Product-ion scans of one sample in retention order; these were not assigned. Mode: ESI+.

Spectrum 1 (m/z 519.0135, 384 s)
mz = { 95.012, 246.916, 269.946, 322.945, 329.889, 342.927, 408.450, 423.812, 429.267, 446.858, 454.807, 477.773, 488.299, 498.503, 506.813, 507.500, 507.995, 509.485 };
intensity = { 17, 16, 16, 19, 18, 13, 19, 21, 17, 15, 11, 15, 19, 56, 16, 100, 13, 16 };

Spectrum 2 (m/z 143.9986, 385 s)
mz = { 83.017, 84.960, 115.970, 118.027, 120.981, 124.990, 133.978, 138.988 };
intensity = { 22, 100, 23, 26, 22, 21, 19, 19 };

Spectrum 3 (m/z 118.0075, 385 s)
mz = { 100.025, 102.855 };
intensity = { 100, 23 };

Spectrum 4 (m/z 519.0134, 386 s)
mz = { 231.937, 250.916, 271.926, 303.830, 321.013, 351.821, 373.894, 376.355, 390.167, 431.390, 455.144, 466.789, 488.808, 498.484, 507.496, 508.003, 510.003, 516.499 };
intensity = { 17, 21, 17, 16, 14, 19, 16, 16, 22, 15, 23, 14, 16, 40, 100, 14, 15, 17 };

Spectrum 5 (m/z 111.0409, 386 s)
mz = { 79.018, 79.968, 88.023, 92.989, 97.031, 99.013, 106.035 };
intensity = { 37, 9, 100, 13, 28, 13, 15 };

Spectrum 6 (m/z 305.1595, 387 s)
mz = { 277.100, 280.928, 303.142, 305.156 };
intensity = { 9, 9, 7, 100 };

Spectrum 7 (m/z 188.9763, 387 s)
mz = { 150.864, 152.954, 170.957, 173.971, 179.115 };
intensity = { 45, 53, 62, 100, 17 };

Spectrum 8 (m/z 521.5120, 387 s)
mz = { 96.013, 300.307, 319.924, 331.891, 369.859, 397.487, 398.379, 425.828, 438.852, 454.045, 464.825, 483.475, 498.488, 498.987, 507.495, 507.997, 510.001, 518.990 };
intensity = { 25, 27, 27, 25, 25, 28, 26, 30, 32, 27, 30, 37, 53, 43, 100, 57, 32, 27 };

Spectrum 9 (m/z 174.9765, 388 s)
mz = { 132.034, 156.958, 156.973, 157.959, 158.073 };
intensity = { 62, 80, 69, 47, 100 };

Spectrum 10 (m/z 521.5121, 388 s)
mz = { 253.913, 292.903, 322.887, 342.027, 345.233, 352.322, 358.924, 363.796, 369.388, 389.394, 453.815, 459.843, 498.504, 498.610, 502.872, 507.496, 516.985, 517.014 };
intensity = { 44, 34, 35, 38, 38, 48, 34, 32, 32, 33, 32, 36, 96, 36, 33, 100, 37, 31 };

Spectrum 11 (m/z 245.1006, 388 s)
mz = { 166.114, 174.942, 179.994, 185.904, 241.933 };
intensity = { 72, 100, 55, 98, 64 };

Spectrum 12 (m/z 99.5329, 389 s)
mz = { 79.019, 88.024, 97.029 };
intensity = { 23, 100, 49 };

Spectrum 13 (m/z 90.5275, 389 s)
mz = { 79.018, 88.026 };
intensity = { 42, 100 };

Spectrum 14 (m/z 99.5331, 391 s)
mz = { 79.001, 79.021, 79.110, 87.993, 88.024, 97.010, 97.029 };
intensity = { 19, 19, 14, 13, 100, 14, 19 };

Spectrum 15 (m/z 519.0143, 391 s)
mz = { 225.934, 238.950, 259.019, 259.914, 321.927, 334.991, 345.899, 362.884, 408.814, 433.325, 456.291, 472.760, 498.480, 498.983, 500.832, 507.500, 508.484, 511.142 };
intensity = { 22, 13, 17, 16, 19, 16, 25, 18, 17, 14, 15, 15, 18, 26, 18, 100, 19, 26 };

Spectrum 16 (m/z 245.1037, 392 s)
mz = { 194.131, 195.140, 199.094, 203.932, 221.147, 221.930, 229.158, 232.835, 233.741 };
intensity = { 100, 84, 43, 70, 76, 54, 48, 16, 19 };

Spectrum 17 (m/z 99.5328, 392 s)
mz = { 87.005, 88.024, 89.871, 91.030, 97.029 };
intensity = { 13, 100, 4, 8, 78 };

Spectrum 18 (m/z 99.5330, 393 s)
mz = { 79.019, 88.024, 97.028 };
intensity = { 44, 100, 36 };

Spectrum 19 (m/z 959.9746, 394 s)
mz = { 312.307, 328.851, 480.781, 585.335, 614.726, 617.752, 687.680, 694.678, 722.585, 735.452, 812.305, 831.596, 860.122, 870.595, 876.936, 893.108, 902.124, 959.967 };
intensity = { 11, 9, 10, 12, 7, 14, 12, 9, 7, 14, 9, 6, 8, 6, 5, 7, 7, 100 };

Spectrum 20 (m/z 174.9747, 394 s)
mz = { 130.039, 138.954, 174.973 };
intensity = { 14, 11, 100 };

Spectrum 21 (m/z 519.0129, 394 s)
mz = { 95.008, 342.924, 354.861, 367.158, 396.157, 424.436, 442.473, 442.972, 451.495, 452.831, 453.974, 477.821, 493.032, 498.490, 498.991, 507.500, 508.499, 510.502 };
intensity = { 23, 37, 38, 49, 28, 32, 44, 28, 27, 24, 24, 31, 30, 30, 40, 100, 26, 25 };

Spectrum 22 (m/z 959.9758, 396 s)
mz = { 171.104, 524.845, 599.695, 640.427, 647.707, 652.766, 664.670, 714.858, 770.689, 822.068, 843.878, 859.110, 876.127, 892.567, 899.277, 911.696, 914.611, 959.968 };
intensity = { 5, 5, 5, 8, 5, 8, 5, 5, 7, 6, 7, 6, 7, 6, 5, 5, 6, 100 };

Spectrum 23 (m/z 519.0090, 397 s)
mz = { 119.004, 328.997, 343.858, 375.821, 376.805, 428.885, 429.338, 449.511, 453.280, 454.911, 478.118, 480.492, 498.491, 502.104, 507.449, 507.500, 511.817, 517.369 };
intensity = { 28, 27, 26, 35, 27, 30, 23, 39, 25, 33, 29, 27, 46, 30, 24, 100, 28, 74 };

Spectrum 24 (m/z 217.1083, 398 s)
mz = { 197.986, 199.914, 201.014, 217.107 };
intensity = { 13, 13, 8, 100 };

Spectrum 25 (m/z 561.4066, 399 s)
mz = { 283.893, 288.897, 361.874, 378.978, 398.853, 399.172, 418.780, 420.815, 421.317, 428.046, 446.836, 456.955, 457.817, 496.798, 502.816, 522.311, 525.134, 532.758 };
intensity = { 54, 40, 59, 80, 49, 43, 65, 46, 53, 49, 56, 89, 53, 70, 51, 81, 45, 100 };

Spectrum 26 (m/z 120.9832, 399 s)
mz = { 84.959, 102.971, 120.981 };
intensity = { 100, 60, 34 };

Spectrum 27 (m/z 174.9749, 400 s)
mz = { 145.958, 146.026, 156.958, 163.960, 174.971 };
intensity = { 24, 4, 17, 6, 100 };

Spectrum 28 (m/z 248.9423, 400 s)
mz = { 124.088, 155.011, 194.905, 204.120, 204.933, 214.924, 221.926, 230.929, 232.963 };
intensity = { 100, 47, 42, 13, 42, 42, 49, 35, 47 };

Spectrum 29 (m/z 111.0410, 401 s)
mz = { 88.023, 90.528, 97.030, 98.514, 99.530, 99.558, 108.256 };
intensity = { 100, 98, 74, 36, 82, 6, 12 };

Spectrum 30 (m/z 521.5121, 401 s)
mz = { 234.941, 256.877, 274.895, 277.870, 284.993, 321.923, 329.882, 368.763, 389.329, 399.820, 421.331, 454.797, 456.765, 492.801, 498.489, 507.503, 508.003, 508.050 };
intensity = { 37, 29, 51, 30, 42, 40, 28, 40, 40, 39, 29, 29, 55, 41, 93, 100, 29, 48 };

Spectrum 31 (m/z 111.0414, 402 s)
mz = { 88.026, 91.031, 97.029, 100.122, 109.038 };
intensity = { 100, 34, 37, 9, 36 };

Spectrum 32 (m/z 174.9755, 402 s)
mz = { 130.039, 138.952, 155.979, 156.962, 173.091, 174.972 };
intensity = { 22, 8, 15, 29, 13, 100 };

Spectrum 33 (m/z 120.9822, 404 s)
mz = { 84.960, 102.025, 102.970, 120.982 };
intensity = { 100, 13, 74, 24 };

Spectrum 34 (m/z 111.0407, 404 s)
mz = { 79.020, 88.024, 88.967, 97.029, 99.936, 100.032, 106.015, 109.044, 111.038 };
intensity = { 28, 71, 49, 75, 8, 100, 29, 25, 39 };

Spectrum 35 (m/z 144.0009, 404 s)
mz = { 84.961, 102.974, 121.963, 138.990 };
intensity = { 100, 70, 76, 61 };

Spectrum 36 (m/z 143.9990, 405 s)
mz = { 84.969, 102.971, 107.964, 121.963, 124.978, 125.981, 138.992, 144.002 };
intensity = { 54, 85, 56, 89, 72, 15, 7, 100 };

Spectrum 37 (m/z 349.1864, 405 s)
mz = { 103.059, 252.917, 259.075, 260.916, 262.920, 271.922, 272.923, 288.932, 290.895, 299.913, 306.897, 316.100, 320.895, 328.405, 332.902, 339.394, 340.888, 349.182 };
intensity = { 15, 9, 11, 15, 15, 12, 14, 19, 15, 15, 9, 16, 12, 10, 14, 12, 22, 100 };

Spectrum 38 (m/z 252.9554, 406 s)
mz = { 185.905, 191.127, 194.909, 198.930, 200.946, 212.106, 214.924, 232.935, 234.948, 235.119, 242.940, 252.956 };
intensity = { 43, 40, 70, 25, 28, 41, 32, 71, 16, 17, 47, 100 };

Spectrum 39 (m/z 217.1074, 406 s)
mz = { 170.966, 197.986 };
intensity = { 100, 100 };

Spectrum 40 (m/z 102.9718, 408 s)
mz = { 84.962, 88.026, 97.030 };
intensity = { 100, 97, 23 };

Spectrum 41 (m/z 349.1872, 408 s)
mz = { 198.892, 220.934, 224.895, 233.893, 260.911, 272.917, 274.844, 284.892, 291.224, 292.889, 319.211, 322.888, 331.319, 331.890, 331.923, 346.882, 347.157, 349.184 };
intensity = { 20, 10, 37, 25, 28, 4, 32, 16, 13, 19, 19, 19, 19, 24, 16, 34, 28, 100 };

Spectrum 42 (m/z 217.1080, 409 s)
mz = { 174.971, 199.064, 217.106 };
intensity = { 8, 8, 100 };

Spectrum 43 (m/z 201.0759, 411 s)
mz = { 145.067, 146.961, 201.073 };
intensity = { 10, 23, 100 };

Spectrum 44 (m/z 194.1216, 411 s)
mz = { 136.073, 174.971, 176.984, 188.970 };
intensity = { 15, 100, 81, 78 };

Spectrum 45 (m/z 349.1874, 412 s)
mz = { 151.081, 202.944, 224.895, 233.899, 284.921, 285.717, 285.840, 289.962, 328.906, 331.302, 331.923, 339.127, 341.411, 349.187 };
intensity = { 24, 24, 22, 26, 5, 5, 11, 14, 14, 24, 29, 7, 36, 100 };

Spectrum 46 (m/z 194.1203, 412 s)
mz = { 156.960, 158.955, 174.968, 176.986 };
intensity = { 69, 29, 100, 69 };

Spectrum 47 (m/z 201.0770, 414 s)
mz = { 164.924, 184.943, 196.959 };
intensity = { 99, 79, 100 };

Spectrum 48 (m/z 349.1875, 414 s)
mz = { 214.886, 255.827, 269.917, 289.135, 301.877, 306.892, 313.326, 313.873, 322.911, 338.881, 341.420, 341.899, 345.904, 347.177, 347.218, 347.253, 349.189 };
intensity = { 32, 46, 67, 37, 19, 33, 35, 37, 43, 95, 34, 60, 64, 34, 24, 26, 100 };

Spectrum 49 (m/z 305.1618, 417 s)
mz = { 252.159, 253.920, 276.919, 293.901, 303.183, 305.158 };
intensity = { 4, 7, 8, 8, 4, 100 };

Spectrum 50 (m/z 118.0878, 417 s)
mz = { 106.498, 115.504, 116.005, 118.088 };
intensity = { 39, 29, 35, 100 };

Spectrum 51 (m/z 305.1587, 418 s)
mz = { 243.088, 261.886, 286.174, 288.273, 302.968, 303.324, 303.346, 305.158 };
intensity = { 10, 10, 9, 2, 6, 4, 3, 100 };

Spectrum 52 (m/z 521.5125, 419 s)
mz = { 233.088, 271.924, 295.229, 346.953, 349.909, 356.809, 383.922, 457.926, 460.813, 492.786, 493.006, 500.799, 503.496, 507.493, 507.993, 510.859, 512.880, 516.496 };
intensity = { 24, 24, 25, 25, 23, 20, 31, 26, 27, 23, 24, 25, 26, 100, 23, 31, 32, 48 };

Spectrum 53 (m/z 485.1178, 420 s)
mz = { 233.938, 301.145, 310.913, 319.913, 323.170, 352.312, 353.049, 370.876, 406.894, 418.846, 436.843, 454.266, 464.785, 467.323, 468.336, 479.334, 483.285, 485.112 };
intensity = { 9, 8, 19, 12, 7, 17, 5, 9, 12, 9, 13, 17, 8, 8, 13, 12, 4, 100 };

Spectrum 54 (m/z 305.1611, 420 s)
mz = { 235.104, 286.892, 287.283, 297.889, 303.034, 303.183 };
intensity = { 48, 47, 75, 100, 38, 42 };

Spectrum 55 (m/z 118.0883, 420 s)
mz = { 115.509, 118.088 };
intensity = { 16, 100 };

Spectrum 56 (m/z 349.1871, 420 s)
mz = { 99.067, 250.935, 268.897, 278.852, 282.031, 290.893, 291.159, 302.888, 306.869, 313.900, 314.883, 328.894, 333.769, 337.391, 338.882, 347.180, 349.183 };
intensity = { 19, 7, 13, 15, 14, 10, 7, 12, 9, 18, 3, 3, 9, 17, 17, 12, 100 };

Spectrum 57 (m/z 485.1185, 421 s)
mz = { 157.923, 187.913, 225.892, 295.822, 301.364, 310.889, 311.896, 348.865, 360.375, 362.744, 433.840, 438.830, 439.862, 440.315, 450.821, 464.983, 467.467, 485.112 };
intensity = { 9, 9, 12, 11, 8, 9, 9, 12, 9, 13, 10, 9, 9, 10, 9, 9, 13, 100 };

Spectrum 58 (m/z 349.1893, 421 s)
mz = { 125.093, 204.873, 214.923, 216.893, 258.913, 263.012, 273.846, 277.013, 289.215, 302.878, 302.898, 309.200, 320.906, 342.419 };
intensity = { 8, 100, 63, 60, 28, 77, 90, 49, 60, 62, 55, 38, 41, 8 };

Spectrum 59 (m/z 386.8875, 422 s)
mz = { 194.906, 255.881, 264.840, 290.906, 297.124, 307.267, 308.905, 314.850, 315.843, 325.857, 330.383, 342.959, 350.864, 351.884, 367.371, 369.866, 385.266, 386.890 };
intensity = { 8, 24, 36, 39, 40, 32, 11, 100, 49, 52, 62, 40, 29, 25, 37, 19, 26, 43 };

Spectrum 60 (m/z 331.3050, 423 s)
mz = { 151.108, 204.916, 226.210, 286.175, 292.865, 300.167, 307.846, 313.197 };
intensity = { 10, 75, 58, 53, 100, 87, 19, 70 };

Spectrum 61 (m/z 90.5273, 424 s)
mz = { 79.020, 88.022, 88.456, 89.024 };
intensity = { 66, 100, 11, 40 };

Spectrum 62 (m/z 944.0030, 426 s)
mz = { 159.101, 175.028, 310.294, 315.003, 391.008, 518.284, 691.803, 702.668, 754.236, 763.220, 778.014, 805.640, 839.610, 840.580, 872.161, 880.653, 941.592, 943.997 };
intensity = { 5, 4, 4, 4, 4, 4, 4, 4, 4, 5, 4, 6, 4, 4, 4, 6, 6, 100 };

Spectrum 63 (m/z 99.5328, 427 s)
mz = { 79.019, 82.020, 88.023, 97.026 };
intensity = { 33, 26, 100, 24 };

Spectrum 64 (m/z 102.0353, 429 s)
mz = { 84.961, 88.025, 88.043, 90.526, 99.532 };
intensity = { 100, 39, 38, 76, 39 };

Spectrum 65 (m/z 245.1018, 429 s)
mz = { 124.085, 161.954, 232.943, 245.099 };
intensity = { 20, 10, 33, 100 };

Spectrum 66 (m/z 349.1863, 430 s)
mz = { 233.876, 254.878, 256.878, 262.926, 263.295, 264.747, 264.838, 264.882, 264.955, 266.734, 270.930, 300.882, 308.906, 314.876, 320.928, 332.893, 347.212, 349.182 };
intensity = { 21, 10, 9, 14, 6, 5, 8, 6, 7, 7, 11, 10, 16, 6, 16, 8, 10, 100 };

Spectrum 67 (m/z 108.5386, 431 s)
mz = { 81.521, 88.022, 97.039, 98.011, 98.518, 99.533 };
intensity = { 100, 82, 72, 56, 14, 74 };

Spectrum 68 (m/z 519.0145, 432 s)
mz = { 247.937, 351.902, 387.845, 387.959, 404.476, 425.884, 426.826, 439.826, 470.960, 500.799, 502.496, 507.510, 507.999, 508.301, 511.018, 516.149, 516.368, 517.005 };
intensity = { 12, 15, 19, 5, 5, 5, 18, 32, 8, 15, 26, 69, 100, 3, 33, 23, 15, 27 };

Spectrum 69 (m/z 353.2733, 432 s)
mz = { 173.094, 256.880, 310.911, 323.890, 324.903, 326.878, 348.012, 353.276 };
intensity = { 21, 17, 15, 30, 22, 25, 14, 100 };

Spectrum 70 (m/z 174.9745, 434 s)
mz = { 94.774, 153.965, 174.972 };
intensity = { 9, 38, 100 };

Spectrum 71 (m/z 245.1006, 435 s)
mz = { 105.071, 184.119, 213.148, 215.146, 221.154, 232.937, 245.100 };
intensity = { 28, 19, 35, 31, 28, 22, 100 };

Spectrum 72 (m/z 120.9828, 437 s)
mz = { 84.961, 97.027, 101.941, 102.971 };
intensity = { 100, 19, 5, 74 };

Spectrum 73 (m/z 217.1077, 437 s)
mz = { 160.972, 217.105 };
intensity = { 8, 100 };

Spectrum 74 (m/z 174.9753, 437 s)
mz = { 156.968, 158.935, 174.972 };
intensity = { 16, 11, 100 };

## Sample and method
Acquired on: maXis
Study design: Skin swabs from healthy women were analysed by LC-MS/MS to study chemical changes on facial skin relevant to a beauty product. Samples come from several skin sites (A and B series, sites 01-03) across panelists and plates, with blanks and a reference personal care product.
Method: C18 reverse phase, ESI positive, maXis
Run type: blank
Dataset: Shiseido skin samples
